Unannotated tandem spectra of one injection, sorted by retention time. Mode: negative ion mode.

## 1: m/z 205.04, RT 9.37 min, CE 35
vs [over 60%] at m/z 110.94, 172.83.
m [5 to 25%] at m/z 142.95.
w [up to 5%] at m/z 87.02, 111.97, 174.01.

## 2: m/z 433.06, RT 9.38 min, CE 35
vs [over 60%] at m/z 400.90.
s [25 to 60%] at m/z 204.97.
m [5 to 25%] at m/z 368.92, 401.89.
w [up to 5%] at m/z 191.01, 226.92.

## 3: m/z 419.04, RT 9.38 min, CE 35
vs [over 60%] at m/z 190.98.
m [5 to 25%] at m/z 386.83.
w [up to 5%] at m/z 191.99, 387.93, 401.06.

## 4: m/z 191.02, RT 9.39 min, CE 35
vs [over 60%] at m/z 110.90.
m [5 to 25%] at m/z 172.92.
w [up to 5%] at m/z 111.93.

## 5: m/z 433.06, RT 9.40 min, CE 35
vs [over 60%] at m/z 400.84.
s [25 to 60%] at m/z 204.94.
m [5 to 25%] at m/z 401.93.
w [up to 5%] at m/z 173.04, 190.96, 368.95.

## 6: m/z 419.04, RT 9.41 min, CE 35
vs [over 60%] at m/z 190.90.
m [5 to 25%] at m/z 192.00, 386.89.
w [up to 5%] at m/z 400.81.

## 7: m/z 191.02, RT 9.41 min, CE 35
vs [over 60%] at m/z 110.86.
m [5 to 25%] at m/z 111.86, 172.89.

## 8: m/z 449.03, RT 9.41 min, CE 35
vs [over 60%] at m/z 204.93, 416.78.
m [5 to 25%] at m/z 330.93, 344.99, 384.84, 402.95, 416.07, 417.77.
w [up to 5%] at m/z 172.94, 191.03, 206.00, 257.90, 301.69, 345.87, 386.99, 390.88, 402.04, 404.91, 405.79, 431.76.

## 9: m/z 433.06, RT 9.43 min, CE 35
vs [over 60%] at m/z 400.87.
s [25 to 60%] at m/z 204.96.
m [5 to 25%] at m/z 368.88, 402.00.
w [up to 5%] at m/z 172.96, 191.03, 226.96.

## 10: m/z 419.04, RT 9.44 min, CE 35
vs [over 60%] at m/z 190.97.
m [5 to 25%] at m/z 192.01, 386.89.
w [up to 5%] at m/z 400.88.

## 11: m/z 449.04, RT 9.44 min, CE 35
vs [over 60%] at m/z 204.93, 416.71.
m [5 to 25%] at m/z 172.93, 330.93, 345.92, 402.89, 417.84.
w [up to 5%] at m/z 191.00, 205.94, 257.81, 344.91, 384.85, 391.00, 430.48.

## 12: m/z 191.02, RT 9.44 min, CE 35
vs [over 60%] at m/z 110.89.
m [5 to 25%] at m/z 111.87, 172.90.

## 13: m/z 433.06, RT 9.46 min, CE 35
vs [over 60%] at m/z 400.81.
s [25 to 60%] at m/z 204.93.
m [5 to 25%] at m/z 401.87.
w [up to 5%] at m/z 172.88, 190.97, 206.02, 226.85, 369.05.

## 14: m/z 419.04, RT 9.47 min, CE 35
vs [over 60%] at m/z 190.96.
m [5 to 25%] at m/z 191.89, 386.91.
w [up to 5%] at m/z 401.04.

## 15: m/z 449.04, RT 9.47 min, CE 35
vs [over 60%] at m/z 204.99, 416.73.
s [25 to 60%] at m/z 402.99.
m [5 to 25%] at m/z 172.96, 206.05, 330.81, 344.97, 345.93, 417.84.
w [up to 5%] at m/z 191.01, 257.92, 384.87, 405.82, 431.87.

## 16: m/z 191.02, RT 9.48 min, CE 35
vs [over 60%] at m/z 110.91.
m [5 to 25%] at m/z 111.92, 172.81.

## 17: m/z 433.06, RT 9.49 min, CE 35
vs [over 60%] at m/z 204.97, 400.88.
m [5 to 25%] at m/z 172.95, 401.99.
w [up to 5%] at m/z 205.96, 226.92, 368.96, 414.89.

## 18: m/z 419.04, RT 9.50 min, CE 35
vs [over 60%] at m/z 190.94.
m [5 to 25%] at m/z 191.95, 386.87.
w [up to 5%] at m/z 400.95.

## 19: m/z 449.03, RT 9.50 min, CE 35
vs [over 60%] at m/z 204.99, 416.83.
s [25 to 60%] at m/z 403.04.
m [5 to 25%] at m/z 172.91, 191.01, 206.06, 330.78, 414.81, 416.19, 417.85.
w [up to 5%] at m/z 344.99, 384.77, 401.83, 405.00, 405.92.

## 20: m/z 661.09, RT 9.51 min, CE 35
vs [over 60%] at m/z 454.96, 599.26.
s [25 to 60%] at m/z 600.30.
m [5 to 25%] at m/z 432.90, 601.35.
w [up to 5%] at m/z 422.87.

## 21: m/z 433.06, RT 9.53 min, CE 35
vs [over 60%] at m/z 205.00, 400.86.
m [5 to 25%] at m/z 402.00.
w [up to 5%] at m/z 172.94, 190.95, 206.01, 226.88, 368.93.

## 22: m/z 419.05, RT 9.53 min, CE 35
vs [over 60%] at m/z 190.99.
m [5 to 25%] at m/z 192.03, 386.88, 400.85.

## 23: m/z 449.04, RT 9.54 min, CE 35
vs [over 60%] at m/z 204.96, 402.99, 416.84.
m [5 to 25%] at m/z 172.95, 206.03, 330.85, 416.11, 417.74.
w [up to 5%] at m/z 191.07, 344.76, 414.87.

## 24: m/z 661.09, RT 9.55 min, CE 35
vs [over 60%] at m/z 454.87, 599.30.
s [25 to 60%] at m/z 600.27.
m [5 to 25%] at m/z 433.08, 601.40.

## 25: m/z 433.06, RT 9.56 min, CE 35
vs [over 60%] at m/z 204.90, 400.83.
m [5 to 25%] at m/z 173.00, 205.99, 401.96.
w [up to 5%] at m/z 191.00, 226.95, 414.88.

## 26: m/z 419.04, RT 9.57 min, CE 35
vs [over 60%] at m/z 190.99.
m [5 to 25%] at m/z 191.94, 386.94, 400.86.

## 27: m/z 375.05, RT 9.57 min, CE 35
vs [over 60%] at m/z 204.93.
s [25 to 60%] at m/z 342.88.
m [5 to 25%] at m/z 111.05, 173.02, 205.96, 343.92.

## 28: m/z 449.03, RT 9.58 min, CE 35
vs [over 60%] at m/z 204.98, 403.00, 416.87.
m [5 to 25%] at m/z 172.97, 206.02, 330.77, 414.78, 416.04, 417.99.
w [up to 5%] at m/z 401.88, 405.85.

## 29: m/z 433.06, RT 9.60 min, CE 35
vs [over 60%] at m/z 204.96, 400.90.
m [5 to 25%] at m/z 172.98, 401.98.
w [up to 5%] at m/z 191.06, 206.02, 226.97, 368.93, 415.02.

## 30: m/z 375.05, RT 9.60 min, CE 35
vs [over 60%] at m/z 204.91.
s [25 to 60%] at m/z 342.82.
m [5 to 25%] at m/z 110.99, 172.99, 206.01.
w [up to 5%] at m/z 343.92.

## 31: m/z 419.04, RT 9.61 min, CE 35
vs [over 60%] at m/z 190.92.
m [5 to 25%] at m/z 386.93.
w [up to 5%] at m/z 192.01, 400.91.

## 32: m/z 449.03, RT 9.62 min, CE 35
vs [over 60%] at m/z 204.93, 402.96, 416.77.
m [5 to 25%] at m/z 173.01, 205.94, 331.05, 402.00, 416.10.
w [up to 5%] at m/z 191.00, 301.01, 384.93, 405.76, 412.97, 417.83.

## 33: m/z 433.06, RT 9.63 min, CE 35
vs [over 60%] at m/z 204.96, 400.83.
m [5 to 25%] at m/z 172.79, 191.05, 206.12, 402.01.
w [up to 5%] at m/z 226.88, 397.05, 414.99.

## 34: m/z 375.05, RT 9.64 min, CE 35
vs [over 60%] at m/z 204.95.
s [25 to 60%] at m/z 342.87.
m [5 to 25%] at m/z 111.05, 172.96, 205.98, 343.90.

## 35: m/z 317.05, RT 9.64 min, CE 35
vs [over 60%] at m/z 240.93, 284.78.
s [25 to 60%] at m/z 212.94, 242.88.
m [5 to 25%] at m/z 128.96, 147.01, 241.93, 285.85, 298.91.
w [up to 5%] at m/z 205.01, 208.94, 243.92.

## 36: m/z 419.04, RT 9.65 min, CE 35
vs [over 60%] at m/z 190.97.
m [5 to 25%] at m/z 191.97, 386.91, 400.96.
w [up to 5%] at m/z 398.93.

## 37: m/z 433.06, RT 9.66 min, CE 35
vs [over 60%] at m/z 204.91, 400.79.
m [5 to 25%] at m/z 173.00, 190.95, 401.93.
w [up to 5%] at m/z 206.01, 226.95, 396.97, 414.87.

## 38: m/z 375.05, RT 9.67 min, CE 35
vs [over 60%] at m/z 204.95.
s [25 to 60%] at m/z 342.92.
m [5 to 25%] at m/z 111.02, 172.93, 206.05.
w [up to 5%] at m/z 343.97.

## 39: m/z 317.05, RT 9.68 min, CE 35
vs [over 60%] at m/z 240.95.
s [25 to 60%] at m/z 146.94, 212.91, 242.99, 284.78.
m [5 to 25%] at m/z 128.87, 242.10, 285.89, 298.99.
w [up to 5%] at m/z 114.97, 205.04, 300.03.

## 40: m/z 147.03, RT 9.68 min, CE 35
vs [over 60%] at m/z 128.86.
s [25 to 60%] at m/z 114.88.
w [up to 5%] at m/z 70.93, 86.99, 129.98.

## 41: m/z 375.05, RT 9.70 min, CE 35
vs [over 60%] at m/z 204.97.
s [25 to 60%] at m/z 342.94.
m [5 to 25%] at m/z 110.95, 173.03, 206.05.

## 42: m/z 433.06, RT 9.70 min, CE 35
vs [over 60%] at m/z 204.93, 400.84.
m [5 to 25%] at m/z 172.96, 190.90, 206.03, 226.90, 396.92, 401.99, 414.87.
w [up to 5%] at m/z 284.90, 370.85.

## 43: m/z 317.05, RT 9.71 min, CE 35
vs [over 60%] at m/z 146.92, 240.86, 284.84.
s [25 to 60%] at m/z 213.04, 242.88, 299.02.
m [5 to 25%] at m/z 129.01, 205.01, 226.89, 241.89, 300.05.
w [up to 5%] at m/z 115.07, 147.99, 214.01, 220.92, 244.00, 258.90, 285.90.

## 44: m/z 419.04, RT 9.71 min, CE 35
vs [over 60%] at m/z 190.97.
m [5 to 25%] at m/z 192.02, 386.87, 400.94.
w [up to 5%] at m/z 350.94, 399.02.

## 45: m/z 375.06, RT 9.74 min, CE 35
vs [over 60%] at m/z 204.92.
s [25 to 60%] at m/z 342.88.
m [5 to 25%] at m/z 110.94, 172.98, 205.98.

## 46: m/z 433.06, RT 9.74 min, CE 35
vs [over 60%] at m/z 204.94, 400.89.
m [5 to 25%] at m/z 173.00, 190.91, 206.08, 397.00, 402.00.
w [up to 5%] at m/z 227.03, 284.87, 347.83, 414.90.

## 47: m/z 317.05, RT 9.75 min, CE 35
vs [over 60%] at m/z 146.89, 240.94, 298.94.
s [25 to 60%] at m/z 129.01, 212.97, 242.93, 284.86.
m [5 to 25%] at m/z 114.89, 205.07, 226.83, 241.98, 300.06.
w [up to 5%] at m/z 147.94, 220.93, 231.97, 258.83, 260.86, 272.93, 285.96.

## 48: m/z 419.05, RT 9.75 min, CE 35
vs [over 60%] at m/z 190.93.
m [5 to 25%] at m/z 191.97, 387.01, 400.90.

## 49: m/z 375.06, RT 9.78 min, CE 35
vs [over 60%] at m/z 204.95.
s [25 to 60%] at m/z 342.83.
m [5 to 25%] at m/z 110.97, 172.87, 206.03.

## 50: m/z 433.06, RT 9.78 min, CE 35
vs [over 60%] at m/z 204.96, 400.87.
m [5 to 25%] at m/z 172.94, 190.93, 206.01, 347.94, 396.97, 401.91, 414.99.
w [up to 5%] at m/z 226.95, 348.91.

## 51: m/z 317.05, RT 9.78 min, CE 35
vs [over 60%] at m/z 146.99, 240.92, 298.93.
s [25 to 60%] at m/z 128.95, 212.96, 242.87, 284.86.
m [5 to 25%] at m/z 147.91, 204.98, 219.02, 220.93, 226.88, 241.99, 243.83, 248.93, 258.77, 260.90.
w [up to 5%] at m/z 232.08, 271.10, 273.12, 285.95, 299.95.

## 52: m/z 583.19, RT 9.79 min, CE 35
vs [over 60%] at m/z 204.99.
s [25 to 60%] at m/z 435.01.
m [5 to 25%] at m/z 360.86, 396.96, 434.12, 435.87, 448.89, 449.90, 498.13, 536.16, 537.74, 538.80, 563.32.
w [up to 5%] at m/z 172.98, 363.09, 376.27, 376.90, 395.91, 401.87, 485.91, 523.87, 536.82.

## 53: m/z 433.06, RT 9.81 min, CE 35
vs [over 60%] at m/z 204.96, 400.87.
m [5 to 25%] at m/z 172.93, 191.07, 206.07, 347.89, 396.98, 401.91, 414.90.
w [up to 5%] at m/z 226.98, 284.94, 348.92.

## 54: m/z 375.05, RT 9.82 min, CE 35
vs [over 60%] at m/z 204.96.
m [5 to 25%] at m/z 111.00, 172.93, 206.06, 330.84, 342.90.
w [up to 5%] at m/z 328.92, 329.88.

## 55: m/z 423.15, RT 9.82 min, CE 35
vs [over 60%] at m/z 178.87, 376.75.
m [5 to 25%] at m/z 304.04, 376.06, 377.75, 378.93, 379.94, 404.93.
w [up to 5%] at m/z 160.90, 180.00, 286.86, 380.77.

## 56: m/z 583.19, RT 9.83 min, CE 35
vs [over 60%] at m/z 205.05.
s [25 to 60%] at m/z 434.94.
m [5 to 25%] at m/z 362.98, 377.20, 394.06, 396.93, 434.15, 448.75, 495.38, 498.68, 502.79, 535.63, 536.74, 537.71, 549.11, 551.91, 564.81.
w [up to 5%] at m/z 172.94, 328.92, 538.63, 539.39, 546.37.

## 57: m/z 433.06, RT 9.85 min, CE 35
vs [over 60%] at m/z 204.93, 400.80.
m [5 to 25%] at m/z 173.02, 190.96, 206.03, 226.90, 347.81, 348.85, 401.98.
w [up to 5%] at m/z 207.06, 304.15, 364.81, 386.91, 396.96, 414.97.

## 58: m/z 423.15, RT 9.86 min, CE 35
vs [over 60%] at m/z 178.90, 376.85.
m [5 to 25%] at m/z 260.96, 286.82, 305.95, 354.94, 376.09, 378.86, 390.66, 404.67.
w [up to 5%] at m/z 190.99, 304.17, 338.62, 347.86, 354.08, 385.75.

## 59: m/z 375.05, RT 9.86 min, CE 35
vs [over 60%] at m/z 204.96.
m [5 to 25%] at m/z 110.93, 172.89, 206.00, 328.87, 329.83, 330.76, 342.90.
w [up to 5%] at m/z 132.97, 290.95, 343.97.

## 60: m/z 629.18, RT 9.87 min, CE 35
vs [over 60%] at m/z 514.10.
s [25 to 60%] at m/z 513.08, 515.08.
m [5 to 25%] at m/z 393.16, 448.89, 495.05, 509.11, 582.13, 582.89, 611.07, 612.00.
w [up to 5%] at m/z 358.94, 430.92, 467.07, 470.01, 481.02, 488.94, 583.78, 592.96.

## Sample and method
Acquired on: Thermo Scientific LTQ FT
